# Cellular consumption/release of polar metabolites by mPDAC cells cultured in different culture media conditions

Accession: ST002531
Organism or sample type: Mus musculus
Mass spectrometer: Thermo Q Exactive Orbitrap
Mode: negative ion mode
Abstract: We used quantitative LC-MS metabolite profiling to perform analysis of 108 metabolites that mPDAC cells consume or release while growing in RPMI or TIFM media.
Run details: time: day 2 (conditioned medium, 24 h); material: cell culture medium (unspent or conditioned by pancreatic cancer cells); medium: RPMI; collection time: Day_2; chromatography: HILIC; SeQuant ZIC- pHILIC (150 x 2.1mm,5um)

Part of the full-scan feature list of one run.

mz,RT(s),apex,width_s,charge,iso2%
865.166,10,2.0e4,6,-,-
423.987,12,2.0e4,7,-,-
115.004,14,3.5e4,10,-,-
138.020,14,2.2e4,10,-,-
141.925,19,4.1e4,22,-,-
334.970,20,2.2e4,6,-,-
94.994,21,2.0e4,10,-,-
423.948,23,2.6e4,10,-,-
335.005,30,1.9e4,9,-,-
141.925,32,3.6e4,33,-,-
865.179,32,1.9e4,26,-,-
115.922,34,2.1e4,17,-,-
174.956,35,3.1e4,100,-,-
159.493,36,2.8e4,13,-,-
105.990,36,2.4e4,13,-,-
115.004,38,3.9e4,28,-,-
85.005,40,2.1e4,10,-,-
162.961,41,2.4e4,51,-,-
94.985,43,3.3e4,12,-,-
105.937,44,3.4e4,92,-,-
76.971,46,1.2e5,22,-,-
115.004,48,3.7e4,11,-,-
485.137,49,2.2e4,69,-,-
159.497,54,3.4e4,10,-,-
94.972,54,2.3e4,9,-,-
76.971,55,1.3e5,19,-,-
115.005,58,3.2e4,23,-,-
334.981,61,1.9e4,10,-,-
423.956,63,2.0e4,10,-,-
115.922,65,2.5e4,18,-,-
312.174,65,1.9e4,29,-,-
637.993,68,2.5e4,29,-,-
94.993,70,2.0e4,9,-,-
252.886,76,5.5e4,79,-,-
159.502,76,2.9e4,16,-,-
76.971,79,1.1e5,9,-,-
138.021,80,2.1e4,12,-,-
159.498,82,3.0e4,9,-,-
254.884,85,5.6e4,80,-,-
76.971,86,1.1e5,10,-,-
91.031,86,4.9e4,7,-,-
94.985,87,3.2e4,19,-,-
260.931,87,2.0e4,13,-,-
159.496,89,2.7e4,4,-,-
499.153,91,2.1e4,33,-,-
414.879,91,1.9e4,23,-,-
173.959,93,5.3e4,88,-,-
411.093,93,4.2e4,80,1,-
115.922,93,2.5e4,19,-,-
162.961,94,2.6e4,15,-,-
107.935,94,1.9e4,60,-,-
232.927,96,5.2e4,67,-,-
94.978,99,3.5e4,29,-,-
133.925,100,2.3e4,16,-,-
128.998,100,2.1e4,15,-,-
78.920,102,2.0e4,15,-,-
240.145,103,2.3e4,8,-,-
208.936,104,5.3e4,7,-,-
80.966,104,3.9e4,65,-,-
125.901,104,2.3e4,8,-,-
210.933,104,2.3e4,12,-,-
85.013,105,2.9e4,8,-,-
123.990,106,3.5e4,10,-,-
787.661,108,1.7e5,15,-,-
826.663,108,1.0e5,9,-,-
479.289,108,5.7e4,5,-,-
822.633,108,3.4e4,6,-,-
904.695,109,1.4e5,5,-,-
123.903,109,1.3e5,13,-,-
857.688,109,1.1e5,7,-,-
906.712,109,1.0e5,8,-,-
874.661,109,6.7e4,7,-,-
855.673,109,5.7e4,5,-,-
785.646,110,1.6e5,13,-,-
85.030,110,6.0e4,74,-,-
881.679,111,2.4e5,20,-,-
451.258,111,1.2e5,3,-,-
316.183,111,1.1e5,9,-,-
238.130,111,1.1e5,16,-,-
809.693,111,7.2e4,8,-,-
86.406,111,4.4e4,6,-,-
796.627,112,1.4e5,9,-,-
807.677,112,1.0e5,8,-,-
340.991,113,2.2e5,6,-,-
553.781,113,2.1e5,7,-,-
668.622,113,1.7e5,5,-,-
165.042,113,1.5e5,7,-,-
179.925,113,1.2e5,12,-,-
93.007,113,9.2e4,6,-,-
307.197,115,2.2e5,9,-,-
775.627,115,2.2e5,14,-,-
336.330,115,2.1e5,16,-,-
137.998,115,1.7e5,7,-,-
388.191,115,1.7e5,6,-,-
395.248,115,1.7e5,14,2,-
255.285,115,1.6e5,16,-,-
73.602,115,1.5e5,14,-,-
463.927,115,1.5e5,8,-,-
115.950,115,1.2e5,10,-,-
102.876,115,1.1e5,17,-,-
